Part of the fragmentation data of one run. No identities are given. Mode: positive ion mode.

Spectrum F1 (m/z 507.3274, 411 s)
strong (>30%): 507.329
medium (5-30%): 397.204 379.961 294.943 365.144 304.995 243.122 475.814 325.152 490.386 184.860 422.232 222.937 209.952 338.098 421.214 401.109 488.189
weak (<5%): 401.248 499.187 257.758 371.013

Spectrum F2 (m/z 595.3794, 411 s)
strong (>30%): 595.379
medium (5-30%): 193.179 215.932 511.271 266.126 366.141 529.376 127.042 550.833 303.124 219.170 304.141 509.282 395.836 498.436 424.201 522.192 347.168 263.118 457.882 397.085 337.081 243.122

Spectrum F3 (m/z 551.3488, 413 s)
strong (>30%): 337.089 304.999 434.902 199.091 337.257 465.254 123.016 169.117 453.806 429.770 378.124 281.008 267.180 509.221 303.135

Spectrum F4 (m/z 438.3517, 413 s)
strong (>30%): 438.356 231.206 315.173 132.877 356.908
medium (5-30%): 381.212 140.073 355.199 304.169 121.061 436.381 326.075

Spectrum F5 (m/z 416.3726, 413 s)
strong (>30%): 416.373
medium (5-30%): 414.408 312.293 305.249 311.298 381.974 316.135 130.082 115.092 136.111 287.009 305.159 132.104 296.281 375.829 97.100 150.113 297.279 354.071 305.921 399.329

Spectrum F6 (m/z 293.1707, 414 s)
strong (>30%): 293.170 252.124 209.941 160.129
medium (5-30%): 158.965 181.043 99.971 185.777 148.025 119.083 229.988 128.983 273.213 99.042

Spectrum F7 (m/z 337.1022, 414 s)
strong (>30%): 337.104
medium (5-30%): 332.918 116.934 134.097 335.183 294.183 210.117 224.939 335.236 242.921 326.040

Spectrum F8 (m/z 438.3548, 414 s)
strong (>30%): 438.353 389.162 344.852 394.247 248.738
medium (5-30%): 315.061 371.233 315.191 259.166 421.211 291.227 169.081 392.191 434.119 356.976
weak (<5%): 119.932 361.840

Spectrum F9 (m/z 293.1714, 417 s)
strong (>30%): 293.168
medium (5-30%): 184.849 241.863 251.153 291.188 273.226 281.111

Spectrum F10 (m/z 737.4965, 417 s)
strong (>30%): 737.501 379.208
medium (5-30%): 487.862 598.833 420.894 602.897 460.858 720.630 290.139 202.976 660.357 326.876 523.889 635.387 132.983 314.166 667.177 372.855 404.435 609.394 735.334 362.925 734.519
weak (<5%): 302.784

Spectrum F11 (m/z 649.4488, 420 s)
strong (>30%): 649.456 337.108
medium (5-30%): 366.153 241.205 647.387 553.289 591.886 256.966 381.177 217.077 320.877 408.691 436.964 378.907 381.313 362.923 181.094 492.893 358.957 444.846 359.062 305.135 378.861 380.866 601.283

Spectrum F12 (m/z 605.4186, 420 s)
strong (>30%): 605.420
medium (5-30%): 601.400 233.068 200.946 602.860 436.768 492.540 587.425 474.869 331.170 491.286 494.113 365.133 338.106 327.878 448.893 495.765 603.402 332.065 366.142 516.736 206.100 539.805 193.079 533.323
weak (<5%): 596.714 391.139 503.573 557.534

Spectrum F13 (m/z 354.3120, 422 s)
strong (>30%): 332.298 113.079 331.292 293.176 267.241 175.073 331.309 251.227
medium (5-30%): 313.282 352.305

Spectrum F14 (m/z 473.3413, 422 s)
strong (>30%): 473.341
medium (5-30%): 161.049 226.952 233.177 327.759 154.890 261.098 367.361 413.051 426.845 469.552 471.127 383.227 430.835 368.900 269.102

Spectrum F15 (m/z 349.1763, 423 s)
strong (>30%): 349.175
medium (5-30%): 321.265 114.954 140.026 338.061 306.011 307.269 347.225 315.183 331.945 242.046 300.196 302.878 303.062

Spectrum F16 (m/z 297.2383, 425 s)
strong (>30%): 297.241
medium (5-30%): 244.098 258.241 238.109 275.265 257.247 279.227 270.002 134.180 280.159 282.697 129.857 239.087

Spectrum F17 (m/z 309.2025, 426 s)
strong (>30%): 309.206
medium (5-30%): 122.014 143.108 283.132 290.053 291.230 211.165 290.857 185.893 289.219 307.141
weak (<5%): 146.046

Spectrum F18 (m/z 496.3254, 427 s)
strong (>30%): 496.326 494.277
medium (5-30%): 493.273 226.952 365.143 385.178 362.933 225.079 453.777 436.278 435.820 337.104 354.045 390.250 243.936 430.861 239.865 283.959 162.866 452.854 445.190 380.967 448.299 494.339 430.915 493.990
weak (<5%): 493.813 435.858

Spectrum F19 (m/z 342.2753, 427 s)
strong (>30%): 303.021 340.724 163.079 301.243 307.692 340.298 283.158 316.946 123.936 241.793 342.273 340.151 294.999 120.983

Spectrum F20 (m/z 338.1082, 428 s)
strong (>30%): 297.986 249.299 314.074 338.104 217.217 276.813 335.818
medium (5-30%): 147.875

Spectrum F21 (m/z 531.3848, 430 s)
strong (>30%): 531.382 470.311 458.137 477.325 258.938 235.128 262.331 365.216 465.274 468.939 528.364 511.387 471.317
medium (5-30%): 282.933 227.135 529.330 293.168 340.980 443.817 496.340
weak (<5%): 217.752

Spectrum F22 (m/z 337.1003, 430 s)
strong (>30%): 337.100
medium (5-30%): 96.042 303.308 255.223 335.205 251.157

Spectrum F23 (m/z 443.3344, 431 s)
strong (>30%): 443.336
medium (5-30%): 279.153 410.068 163.127 441.203 376.887 230.828 257.145 307.950 329.253 430.902 286.261 297.235 382.044 179.787 437.088 382.667
weak (<5%): 308.219 309.135 192.930

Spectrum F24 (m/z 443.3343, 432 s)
strong (>30%): 305.896 114.025 346.301 441.368 177.083 420.908 173.163 331.043 379.070 359.247
medium (5-30%): 441.238 142.969

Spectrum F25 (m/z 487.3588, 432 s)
strong (>30%): 487.358 156.097 332.936 429.271 216.919 354.948 455.351
medium (5-30%): 485.344 418.901 371.267

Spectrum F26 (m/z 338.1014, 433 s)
strong (>30%): 308.114 253.982 321.316 280.108 315.244 77.985 158.960

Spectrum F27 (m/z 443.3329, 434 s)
strong (>30%): 443.335 264.936 311.291 439.846
medium (5-30%): 291.732 326.308 345.061 392.935 437.345

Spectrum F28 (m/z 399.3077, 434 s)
strong (>30%): 399.303 311.307
medium (5-30%): 392.000 397.045 190.040 212.999 374.845 397.449 341.223 397.080

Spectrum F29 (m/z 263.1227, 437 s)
strong (>30%): 261.124 261.224 174.003 237.142 228.012
medium (5-30%): 93.068

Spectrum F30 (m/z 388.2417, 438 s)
strong (>30%): 388.244
medium (5-30%): 200.844 129.823 379.078 386.308 117.998 306.994 352.848 261.211 339.234 184.934 381.224 347.303 359.206 383.053 106.887 351.197 385.302 318.895 107.964 295.221 328.185 386.203
weak (<5%): 276.930 293.207 339.260 316.840 369.134

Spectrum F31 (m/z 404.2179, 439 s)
strong (>30%): 404.222
medium (5-30%): 294.165 196.820 325.267 364.168 132.988 158.960 252.880 289.138 347.889 264.875 402.374

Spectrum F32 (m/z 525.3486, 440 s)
strong (>30%): 525.350
medium (5-30%): 522.357 522.853 296.207 363.823 522.609 120.983 251.161 338.135 514.364 514.856 318.053 523.340 388.255 447.903 363.857 270.316 521.162 522.535

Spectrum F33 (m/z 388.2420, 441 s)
strong (>30%): 388.247
medium (5-30%): 216.055 375.274 220.936 194.118 335.151 200.109 255.182 348.278 386.245 277.148 176.109 277.099 346.702
weak (<5%): 254.826 349.945 383.956 247.045 329.690

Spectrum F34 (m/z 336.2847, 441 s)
strong (>30%): 306.847 79.096 158.100 320.817 129.169 295.703 268.254 334.223 163.817
medium (5-30%): 210.997

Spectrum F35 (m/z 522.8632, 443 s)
strong (>30%): 514.371 274.899 254.870 437.212 233.031 265.915 429.204 441.292 222.120 265.144 520.256 82.065 407.009 514.849 144.932 520.301 456.787 521.160 192.051 353.175 386.189 519.353 128.951
medium (5-30%): 471.123 389.235 337.114 392.236

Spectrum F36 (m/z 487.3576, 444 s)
strong (>30%): 487.357
medium (5-30%): 263.118 279.921 262.870 295.093 485.105 194.933 261.114 439.880 423.373 299.903 301.784
weak (<5%): 149.058 311.839 464.519

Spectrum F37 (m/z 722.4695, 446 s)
strong (>30%): 185.080 698.352 251.195 366.150 365.868 374.114 673.973 678.383 453.269 520.884 718.999 209.082 722.479 365.118 607.968 349.904 582.865 665.449 532.762 420.859 535.374 532.978 719.528 583.240 324.234 216.922
medium (5-30%): 674.780

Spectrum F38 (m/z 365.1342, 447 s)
strong (>30%): 365.137
medium (5-30%): 252.870 363.208 296.943 136.056 229.040 344.903 296.895 203.794 158.942 135.004 176.146 358.862 214.921 259.980 214.895 322.391 359.115
weak (<5%): 300.887 320.874 363.166 158.962 184.879 338.417 354.236 290.066 226.949 324.901 111.044 361.885 315.060

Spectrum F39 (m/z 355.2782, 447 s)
strong (>30%): 355.282 331.300 333.310
medium (5-30%): 229.056 332.294 313.285 157.076 151.864 353.277 127.150 288.914 352.672

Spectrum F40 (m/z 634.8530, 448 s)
strong (>30%): 226.951 233.129 565.889 264.859 360.236 318.927 243.107 632.323 430.980 237.038 633.154 363.424 295.262
medium (5-30%): 270.293 498.908 571.275 277.185 381.177 381.290 603.383 430.902 425.211 500.278

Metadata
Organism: Homo sapiens
Mass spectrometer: maXis
Extract: ethanol-water (1:1)
Clinical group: healthy
Material: skin swab
Method: electrospray ionization (positive), C18 reverse phase, maXis Impact
Dataset: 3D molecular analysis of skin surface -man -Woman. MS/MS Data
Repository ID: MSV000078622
